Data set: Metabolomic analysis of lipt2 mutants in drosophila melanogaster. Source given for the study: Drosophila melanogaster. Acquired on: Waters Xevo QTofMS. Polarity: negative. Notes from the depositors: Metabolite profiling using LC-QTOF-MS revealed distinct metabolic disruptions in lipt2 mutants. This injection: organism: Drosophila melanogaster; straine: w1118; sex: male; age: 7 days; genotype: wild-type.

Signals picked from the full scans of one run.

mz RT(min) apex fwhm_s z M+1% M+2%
110.898 11.69 2.0e1 24 - - -
60.018 11.69 1.4e1 5 - - -
143.031 11.69 1.4e1 5 - - -
104.953 11.69 6.1e0 7 - - -
182.074 11.69 3.9e0 8 - - -
746.260 11.69 3.0e0 5 - - -
102.956 11.70 1.5e1 8 - - -
132.944 11.71 2.7e1 4 - - -
157.990 11.71 2.2e1 5 - - -
746.746 11.71 7.1e0 6 - - -
217.049 11.72 3.1e1 15 - - -
169.050 11.72 1.1e1 9 - - -
151.048 11.72 4.1e0 6 - - -
118.972 11.74 1.2e1 14 - - -
143.981 11.74 6.1e0 6 - - -
101.028 11.74 5.1e0 6 - - -
280.132 11.75 1.5e1 12 - - -
191.086 11.75 1.0e1 4 - - -
73.031 11.75 7.1e0 11 - - -
114.020 11.75 4.7e0 6 - - -
109.045 11.75 2.0e0 7 - - -
219.045 11.76 1.0e1 10 - - -
162.842 11.76 5.1e0 7 - - -
182.987 11.76 4.1e0 6 - - -
91.000 11.76 4.1e0 5 - - -
188.088 11.76 3.0e0 6 - - -
135.044 11.77 1.8e1 5 - - -
254.959 11.77 7.1e0 8 - - -
117.018 11.77 6.8e0 6 - - -
223.023 11.78 7.1e0 6 - - -
144.974 11.79 1.5e1 22 - - -
165.018 11.79 1.2e1 7 - - -
129.094 11.79 6.9e0 8 - - -
101.937 11.81 5.1e0 6 - - -
160.936 11.81 5.1e0 9 - - -
98.939 11.81 4.1e0 8 - - -
108.903 11.82 2.6e1 20 - - -
200.096 11.82 1.6e1 3 - - -
238.991 11.82 9.1e0 5 - - -
99.042 11.82 9.1e0 10 - - -
197.809 11.84 2.3e1 13 - - -
155.070 11.85 2.9e1 27 - - -
102.955 11.85 1.4e1 3 - - -
111.080 11.86 1.4e1 12 - - -
201.094 11.86 6.0e0 6 - - -
134.894 11.87 1.2e1 9 - - -
129.021 11.87 7.1e0 16 - - -
119.034 11.89 2.9e1 36 - - -
134.941 11.89 1.2e1 11 - - -
219.037 11.89 9.6e0 5 - - -
112.898 11.89 4.1e0 4 - - -
85.037 11.89 4.1e0 4 - - -
128.010 11.90 6.1e0 6 - - -
254.118 11.90 4.7e0 7 - - -
117.051 11.90 3.0e0 8 - - -
109.039 11.91 5.1e0 3 - - -
105.024 11.91 3.0e0 4 - - -
135.895 11.91 2.0e0 9 - - -
166.855 11.91 2.0e0 9 - - -
157.088 11.92 3.0e1 15 - - -
102.960 11.92 9.1e0 6 - - -
181.074 11.93 2.8e1 6 - - -
116.974 11.93 2.0e1 12 - - -
74.945 11.93 9.1e0 4 - - -
92.931 11.94 1.2e1 12 - - -
60.016 11.94 8.7e0 4 - - -
184.060 11.94 6.1e0 6 - - -
224.980 11.94 3.0e0 6 - - -
94.928 11.96 9.1e0 13 - - -
156.078 11.96 8.9e0 4 - - -
254.969 11.96 7.1e0 7 - - -
157.997 11.97 2.8e1 4 - - -
134.944 11.97 1.5e1 7 - - -
143.035 11.97 1.4e1 6 - - -
165.024 11.97 1.2e1 4 - - -
191.097 11.98 8.1e0 6 - - -
80.973 11.98 4.1e0 3 - - -
217.045 11.99 2.8e1 4 - - -
116.972 11.99 2.6e1 24 - - -
99.047 11.99 1.1e1 12 - - -
161.074 11.99 6.1e0 4 - - -
117.018 12.00 8.4e0 6 - - -
154.088 12.02 8.1e0 3 - - -
115.041 12.02 5.1e0 8 - - -
158.661 12.02 4.1e0 5 - - -
815.434 12.03 3.1e1 5 - - -
74.942 12.03 8.1e0 5 - - -
105.022 12.03 4.3e0 15 - - -
118.933 12.04 1.9e1 6 - - -
175.095 12.04 1.0e1 5 - - -
128.006 12.04 7.2e0 4 - - -
200.098 12.05 2.0e1 11 - - -
850.403 12.06 1.1e1 9 - - -
219.043 12.06 9.4e0 13 - - -
101.935 12.06 5.1e0 6 - - -
124.045 12.06 3.0e0 7 - - -
155.068 12.07 2.5e1 8 - - -
202.094 12.07 2.0e1 13 - - -
91.000 12.07 4.1e0 4 - - -
109.045 12.07 3.3e0 8 - - -
194.116 12.09 2.0e1 6 - - -
134.940 12.09 1.1e1 6 - - -
173.013 12.10 3.0e0 6 - - -
108.902 12.11 2.1e1 10 - - -
129.013 12.11 7.1e0 6 - - -
137.036 12.11 5.1e0 5 - - -
87.042 12.12 1.0e1 8 - - -
131.947 12.12 6.9e0 5 - - -
136.896 12.12 5.1e0 9 - - -
217.050 12.13 2.8e1 11 - - -
73.031 12.13 9.1e0 7 - - -
112.901 12.13 6.1e0 6 - - -
156.105 12.13 5.1e0 6 - - -
256.120 12.14 2.1e1 4 - - -
60.022 12.14 8.1e0 9 - - -
118.929 12.16 2.3e1 9 - - -
143.031 12.16 1.6e1 4 - - -
99.043 12.16 8.1e0 7 - - -
102.956 12.17 1.5e1 17 - - -
103.038 12.17 4.1e0 5 - - -
262.116 12.17 4.1e0 5 - - -
200.104 12.18 2.0e1 8 - - -
173.078 12.18 1.2e1 6 - - -
244.997 12.18 9.1e0 4 - - -
114.056 12.18 5.0e0 6 - - -
197.807 12.19 9.1e0 4 - - -
154.086 12.19 8.1e0 4 - - -
74.941 12.19 7.1e0 10 - - -
104.952 12.20 5.1e0 15 - - -
110.901 12.21 2.0e1 48 - - -
224.130 12.21 1.6e1 6 - - -
254.969 12.21 1.0e1 4 - - -
101.929 12.21 5.1e0 8 - - -
218.044 12.21 3.0e0 6 - - -
96.049 12.21 2.0e0 5 - - -
233.045 12.23 2.2e1 6 - - -
143.977 12.23 8.1e0 7 - - -
112.898 12.23 6.1e0 12 - - -
233.051 12.24 2.6e1 6 - - -
60.019 12.24 9.1e0 10 - - -
94.924 12.24 7.7e0 6 - - -
322.967 12.24 7.1e0 4 - - -
223.018 12.24 7.1e0 4 - - -
182.988 12.24 5.1e0 4 - - -
225.120 12.24 3.0e0 3 - - -
108.904 12.25 2.2e1 12 - - -
99.049 12.25 9.1e0 5 - - -
111.083 12.25 8.1e0 9 - - -
155.071 12.26 2.8e1 25 - - -
157.084 12.26 2.3e1 16 - - -
137.035 12.26 8.1e0 6 - - -
269.032 12.26 7.1e0 5 - - -
158.918 12.26 3.0e0 7 - - -
155.069 12.27 2.5e1 13 - - -
165.014 12.28 8.2e0 7 - - -
162.979 12.28 3.0e0 8 - - -
111.080 12.30 1.0e1 13 - - -
157.995 12.31 2.8e1 22 - - -
169.050 12.31 1.1e1 10 - - -
87.045 12.32 1.5e1 8 - - -
113.097 12.32 4.1e0 5 - - -
114.054 12.32 4.0e0 7 - - -
134.946 12.33 1.4e1 15 - - -
143.032 12.35 1.6e1 6 - - -
244.153 12.35 8.3e0 8 - - -
116.926 12.35 6.1e0 6 - - -
239.087 12.35 3.0e0 10 - - -
142.020 12.36 2.0e1 18 - - -
131.942 12.36 6.1e0 6 - - -
172.029 12.36 2.0e0 8 - - -
200.100 12.39 1.6e1 6 - - -
144.971 12.39 1.2e1 7 - - -
143.982 12.39 6.1e0 13 - - -
105.022 12.39 4.1e0 4 - - -
172.097 12.40 1.4e1 7 - - -
170.082 12.40 1.3e1 11 - - -
167.041 12.40 8.9e0 5 - - -
99.043 12.40 6.1e0 13 - - -
165.018 12.40 5.1e0 7 - - -
143.026 12.41 1.3e1 8 - - -
118.932 12.42 2.3e1 22 - - -
224.129 12.42 2.0e1 7 - - -
296.130 12.42 1.5e1 6 - - -
87.044 12.42 1.4e1 4 - - -
182.986 12.42 8.1e0 4 - - -
418.975 12.42 2.0e0 6 - - -
804.056 12.43 1.6e1 4 - - -
256.119 12.43 1.1e1 4 - - -
73.032 12.43 5.1e0 6 - - -
147.061 12.43 4.1e0 6 - - -
217.048 12.45 2.9e1 18 - - -
154.085 12.45 7.4e0 9 - - -
165.018 12.45 5.1e0 7 - - -
788.110 12.45 4.1e0 5 - - -
100.934 12.46 2.9e1 24 - - -
260.108 12.46 1.5e1 6 - - -
121.031 12.46 1.0e1 8 - - -
112.891 12.46 6.1e0 11 - - -
134.943 12.47 1.4e1 17 - - -
270.135 12.47 4.1e0 4 - - -
